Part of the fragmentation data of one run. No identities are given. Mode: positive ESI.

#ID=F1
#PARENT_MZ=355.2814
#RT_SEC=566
# Product m/z | int
77.0035 | 5
153.1609 | 7
161.9679 | 7
191.0226 | 8
205.8961 | 7
229.9592 | 7
256.1082 | 7
257.8059 | 7
266.8578 | 5
269.8650 | 5
276.2380 | 6
290.2966 | 7
303.9102 | 6
311.9649 | 6
313.1327 | 5
313.2871 | 6
314.3454 | 6
322.7316 | 9
331.2992 | 20
332.2605 | 7
332.3086 | 11
339.2575 | 6
344.8821 | 6
346.8752 | 7
349.3167 | 15
353.2844 | 11
353.3628 | 6
355.2807 | 100
END

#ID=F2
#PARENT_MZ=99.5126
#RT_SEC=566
# Product m/z | int
87.0039 | 17
88.0056 | 44
89.0016 | 17
90.9414 | 14
90.9589 | 10
96.0090 | 22
97.0090 | 100
END

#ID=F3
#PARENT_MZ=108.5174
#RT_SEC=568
# Product m/z | int
84.0153 | 24
87.0025 | 26
96.0095 | 26
97.9555 | 19
98.0142 | 100
98.1157 | 24
99.0156 | 32
105.0148 | 52
106.0128 | 34
END

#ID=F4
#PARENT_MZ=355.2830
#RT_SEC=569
# Product m/z | int
136.9262 | 6
147.0838 | 4
149.0975 | 4
151.9516 | 5
203.8896 | 4
211.0988 | 3
243.8719 | 3
249.8362 | 5
278.8971 | 3
294.8582 | 3
304.1808 | 4
305.8550 | 3
307.8099 | 2
312.2775 | 4
312.3710 | 5
313.2864 | 3
313.3165 | 6
322.3776 | 5
331.3105 | 6
331.8221 | 4
332.3056 | 6
333.2974 | 4
349.3148 | 3
351.8295 | 3
353.2570 | 4
353.3055 | 4
355.2805 | 100
END

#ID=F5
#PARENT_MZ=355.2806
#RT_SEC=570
# Product m/z | int
83.0208 | 12
95.0854 | 10
115.9621 | 6
117.9601 | 7
151.9357 | 10
183.1584 | 8
192.9111 | 7
195.8940 | 9
235.0157 | 9
249.2402 | 7
250.8983 | 10
277.2136 | 9
285.3385 | 11
291.8594 | 13
292.9204 | 10
294.7189 | 16
299.8657 | 14
322.2364 | 8
328.8550 | 14
330.0175 | 11
331.2961 | 25
335.3218 | 9
339.8503 | 10
346.3627 | 10
349.3035 | 11
351.7849 | 7
353.2709 | 7
355.2831 | 100
END

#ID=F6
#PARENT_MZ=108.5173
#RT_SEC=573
# Product m/z | int
87.0037 | 100
98.0118 | 33
102.9388 | 14
104.0148 | 25
END

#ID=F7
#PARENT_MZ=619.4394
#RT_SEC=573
# Product m/z | int
170.9683 | 3
243.0200 | 2
248.9223 | 3
265.9467 | 2
289.9405 | 3
298.2161 | 2
311.9494 | 3
332.9190 | 3
347.9717 | 2
349.9632 | 3
353.9659 | 2
370.8123 | 2
383.8320 | 3
412.8416 | 2
413.9912 | 2
425.8173 | 2
448.6947 | 4
451.8522 | 2
477.9799 | 3
484.7276 | 2
536.7004 | 3
539.9907 | 3
558.0165 | 4
568.4844 | 2
579.2634 | 3
599.4503 | 3
600.2370 | 3
619.4361 | 100
END

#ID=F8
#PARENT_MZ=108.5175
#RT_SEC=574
# Product m/z | int
77.9997 | 38
86.0085 | 40
87.0047 | 100
95.0054 | 40
96.0083 | 78
97.0124 | 41
98.0130 | 35
99.9425 | 26
END

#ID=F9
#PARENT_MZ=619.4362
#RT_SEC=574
# Product m/z | int
192.9685 | 3
201.0322 | 5
204.9701 | 3
243.9439 | 4
246.9283 | 5
247.9350 | 3
268.9782 | 4
269.9360 | 3
290.9345 | 4
291.9525 | 3
353.9547 | 4
373.0082 | 4
391.9749 | 4
396.7814 | 4
396.9623 | 3
401.3141 | 4
403.6964 | 3
413.9578 | 4
429.0433 | 3
437.2200 | 3
439.2867 | 4
476.8077 | 4
533.6949 | 4
539.9974 | 5
556.7186 | 4
576.0436 | 5
576.4973 | 4
619.4415 | 100
END

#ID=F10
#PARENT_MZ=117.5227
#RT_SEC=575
# Product m/z | int
94.9422 | 63
98.9647 | 100
105.0220 | 68
END

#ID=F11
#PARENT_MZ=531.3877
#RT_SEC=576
# Product m/z | int
189.0210 | 2
205.9995 | 2
220.9403 | 3
294.8526 | 3
300.9235 | 3
300.9697 | 4
317.9900 | 2
366.7299 | 3
375.1913 | 3
382.7624 | 2
388.7786 | 3
388.8549 | 4
418.4383 | 3
424.0168 | 3
427.7065 | 2
448.0008 | 3
460.8246 | 3
470.3060 | 4
487.6889 | 2
489.8513 | 4
506.8945 | 2
507.6831 | 3
508.6846 | 3
519.0131 | 3
528.3060 | 3
529.3368 | 3
529.7661 | 3
531.3898 | 100
END

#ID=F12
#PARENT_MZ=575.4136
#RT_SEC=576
# Product m/z | int
117.9587 | 13
132.9876 | 5
173.9902 | 6
216.9407 | 6
268.9550 | 5
308.1433 | 6
325.2760 | 5
351.7115 | 7
360.7434 | 9
369.7920 | 5
406.2867 | 5
417.1703 | 5
426.4962 | 7
426.7866 | 6
484.6760 | 5
503.9901 | 5
513.3767 | 6
518.2491 | 5
527.9953 | 5
528.5025 | 6
532.0547 | 5
539.0026 | 5
539.4891 | 8
542.5182 | 5
545.3038 | 5
552.9908 | 6
573.3568 | 11
575.4088 | 100
END

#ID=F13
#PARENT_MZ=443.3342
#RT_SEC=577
# Product m/z | int
82.9465 | 3
143.8263 | 7
143.8778 | 2
158.9612 | 5
228.0351 | 4
232.8875 | 3
246.8325 | 3
261.0779 | 4
267.9137 | 3
284.8154 | 3
312.1719 | 4
314.1079 | 3
319.8171 | 4
323.8421 | 3
341.3282 | 3
364.7817 | 3
367.7729 | 4
379.7865 | 3
380.8334 | 2
383.2363 | 3
400.3014 | 3
416.8137 | 3
421.8535 | 2
423.8217 | 3
441.2798 | 3
443.3361 | 100
END

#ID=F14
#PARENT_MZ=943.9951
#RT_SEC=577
# Product m/z | int
80.9417 | 8
135.0007 | 10
146.9114 | 10
178.0148 | 7
244.9903 | 9
369.7427 | 7
461.7343 | 7
482.2926 | 9
602.5521 | 9
656.5729 | 9
666.6837 | 8
671.8150 | 9
735.4479 | 7
737.0380 | 10
737.6465 | 12
785.4594 | 9
811.1833 | 10
812.2097 | 7
822.4870 | 8
833.3878 | 8
864.3799 | 8
868.8547 | 7
885.3961 | 9
897.6469 | 11
917.0142 | 9
936.7618 | 14
942.3583 | 13
943.9882 | 100
END

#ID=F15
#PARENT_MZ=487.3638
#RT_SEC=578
# Product m/z | int
177.9847 | 3
195.0612 | 3
215.0591 | 4
228.0466 | 3
247.9402 | 3
252.8813 | 4
264.8894 | 3
285.9659 | 4
293.1604 | 4
324.8033 | 5
342.7953 | 4
343.8514 | 3
355.3290 | 4
359.7032 | 3
362.8230 | 3
371.0146 | 3
383.7402 | 3
402.6905 | 3
425.8253 | 4
426.7408 | 3
437.7949 | 3
445.2005 | 3
445.2717 | 5
446.1918 | 3
454.7823 | 4
454.8117 | 3
485.1862 | 5
487.3607 | 100
END

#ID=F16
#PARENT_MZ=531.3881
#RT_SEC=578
# Product m/z | int
167.0798 | 9
237.0107 | 8
244.9402 | 5
290.9428 | 9
338.7928 | 6
369.7925 | 6
373.7751 | 13
382.1942 | 7
418.7748 | 7
419.8092 | 6
452.0150 | 9
454.3744 | 9
457.9937 | 5
462.6703 | 9
463.7408 | 6
464.6731 | 8
465.7148 | 7
468.2550 | 8
477.2448 | 6
484.2435 | 6
487.1881 | 5
490.9836 | 7
491.1375 | 6
502.3275 | 6
511.5187 | 9
520.5353 | 7
529.3643 | 14
531.3896 | 100
END

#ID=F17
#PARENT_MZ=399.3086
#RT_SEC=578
# Product m/z | int
115.9511 | 4
119.9749 | 4
131.9710 | 7
198.8780 | 6
223.1268 | 6
225.2141 | 5
294.8742 | 4
296.2879 | 4
309.8449 | 4
317.8057 | 6
330.8103 | 5
334.8320 | 6
340.7764 | 4
342.8669 | 6
344.1499 | 6
346.6605 | 4
347.1115 | 6
351.8291 | 12
351.9283 | 5
353.8363 | 4
365.3849 | 8
374.9319 | 5
375.6875 | 4
380.8833 | 5
384.3773 | 5
392.8857 | 4
394.8952 | 6
399.3107 | 100
END

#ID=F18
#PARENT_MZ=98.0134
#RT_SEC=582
# Product m/z | int
87.0047 | 100
88.0050 | 16
92.9431 | 23
96.0098 | 77
98.0141 | 59
END

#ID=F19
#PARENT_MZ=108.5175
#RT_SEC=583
# Product m/z | int
87.0036 | 75
87.0995 | 14
94.0113 | 34
96.0023 | 100
97.9480 | 23
100.0146 | 22
END

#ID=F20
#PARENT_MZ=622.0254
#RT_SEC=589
# Product m/z | int
83.0838 | 8
161.0144 | 6
181.9816 | 6
184.0681 | 6
241.0013 | 7
241.9461 | 10
245.9372 | 6
253.0481 | 6
268.9535 | 5
272.9522 | 6
287.9422 | 7
289.9338 | 6
309.9404 | 9
312.9857 | 8
387.9306 | 6
395.4035 | 5
433.0101 | 8
446.3068 | 8
461.3599 | 8
478.0050 | 6
521.9391 | 8
530.6903 | 6
554.0410 | 7
568.6238 | 8
579.2109 | 8
598.9051 | 7
619.3693 | 8
622.0284 | 100
END

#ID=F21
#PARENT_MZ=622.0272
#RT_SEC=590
# Product m/z | int
192.9719 | 11
234.9643 | 8
242.8542 | 9
247.9252 | 9
250.9544 | 9
289.9360 | 12
291.9359 | 9
320.8928 | 8
335.8842 | 12
368.6888 | 8
373.9574 | 11
374.9331 | 9
383.7719 | 8
440.7417 | 10
452.7634 | 11
452.8533 | 10
475.9969 | 10
477.9996 | 9
512.1614 | 9
529.7737 | 12
540.0215 | 14
558.0411 | 10
559.7151 | 8
575.8264 | 8
587.3071 | 10
601.0558 | 9
620.3576 | 10
622.0323 | 100
END

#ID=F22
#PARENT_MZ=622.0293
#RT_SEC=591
# Product m/z | int
133.9736 | 6
143.0130 | 5
243.9328 | 10
267.9024 | 4
309.9512 | 4
310.9311 | 7
313.8035 | 4
315.8301 | 5
327.9492 | 4
329.9520 | 5
350.7750 | 6
351.9660 | 4
394.9032 | 8
413.9712 | 4
421.8105 | 6
466.2703 | 6
477.9940 | 11
482.7601 | 4
556.2690 | 5
558.0269 | 5
559.0122 | 9
588.4503 | 6
590.0412 | 6
590.7391 | 5
619.3264 | 5
619.3676 | 8
620.3685 | 8
622.0267 | 100
END

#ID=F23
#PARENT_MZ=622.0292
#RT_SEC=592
# Product m/z | int
82.8800 | 7
82.9440 | 8
152.9352 | 6
191.9564 | 8
212.9176 | 6
224.9848 | 7
242.7665 | 6
245.9365 | 6
247.0323 | 5
248.9152 | 6
287.9479 | 5
309.2050 | 6
309.9482 | 5
352.9406 | 7
373.9517 | 7
393.9757 | 5
411.9938 | 8
456.7616 | 7
468.8928 | 5
477.9003 | 7
538.5872 | 6
540.0068 | 13
555.0538 | 5
560.7141 | 7
607.7262 | 6
619.3801 | 14
620.3946 | 6
622.0283 | 100
END

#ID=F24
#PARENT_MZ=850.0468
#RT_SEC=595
# Product m/z | int
175.9878 | 9
236.9512 | 5
245.9337 | 11
299.9248 | 6
319.8973 | 6
368.9791 | 4
431.9491 | 7
451.9698 | 5
502.7923 | 5
543.9597 | 11
563.9734 | 6
620.7239 | 4
655.9763 | 4
676.0015 | 11
676.9882 | 6
721.5656 | 4
744.2525 | 6
752.5870 | 5
768.3698 | 4
808.0032 | 100
809.0059 | 35
850.0501 | 51
END

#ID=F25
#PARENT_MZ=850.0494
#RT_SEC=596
# Product m/z | int
89.0615 | 4
158.9906 | 5
245.9400 | 14
246.9226 | 5
299.9304 | 6
431.9549 | 5
461.4623 | 4
463.6634 | 5
543.9611 | 6
618.9019 | 4
675.9915 | 9
694.9922 | 5
807.8725 | 5
807.9222 | 5
807.9987 | 100
809.0067 | 19
850.0375 | 25
END

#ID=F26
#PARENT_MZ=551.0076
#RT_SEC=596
# Product m/z | int
117.9600 | 26
222.8811 | 17
245.9305 | 19
246.1044 | 20
246.9202 | 21
262.8694 | 18
285.1656 | 18
290.8759 | 21
403.7843 | 16
429.8888 | 21
460.3701 | 46
462.0297 | 19
481.5066 | 18
484.6981 | 17
503.6683 | 19
511.1183 | 28
526.9913 | 49
527.9965 | 100
528.1649 | 17
528.4739 | 18
528.9980 | 54
529.4978 | 24
530.7181 | 24
536.9917 | 45
539.4896 | 34
539.9572 | 16
548.3214 | 18
548.9656 | 18
END

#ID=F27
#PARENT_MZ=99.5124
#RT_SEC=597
# Product m/z | int
82.9978 | 8
87.0059 | 32
88.0046 | 47
89.0024 | 12
92.9499 | 6
96.0102 | 89
97.0096 | 100
98.0066 | 8
END

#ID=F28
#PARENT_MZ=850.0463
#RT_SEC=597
# Product m/z | int
471.9590 | 4
563.9584 | 5
675.9714 | 10
808.0023 | 100
809.0135 | 15
850.0432 | 21
END

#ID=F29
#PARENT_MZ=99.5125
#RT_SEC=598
# Product m/z | int
75.9704 | 16
87.0040 | 60
87.0659 | 12
88.0040 | 46
88.0250 | 11
89.0011 | 12
90.9481 | 9
92.9483 | 23
96.0087 | 51
97.0098 | 100
97.8634 | 4
98.0100 | 17
END

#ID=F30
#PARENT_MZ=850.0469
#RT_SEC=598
# Product m/z | int
228.9256 | 4
359.9507 | 5
543.9463 | 5
675.9813 | 17
715.9874 | 4
807.8765 | 5
808.0005 | 100
809.0045 | 13
850.0451 | 30
END

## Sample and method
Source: Mus musculus
MS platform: maXis
Study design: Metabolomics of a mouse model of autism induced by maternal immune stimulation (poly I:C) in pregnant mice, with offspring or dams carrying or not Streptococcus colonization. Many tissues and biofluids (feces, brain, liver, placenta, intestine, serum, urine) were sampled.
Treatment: saline, no Streptococcus
Material: urine
Study: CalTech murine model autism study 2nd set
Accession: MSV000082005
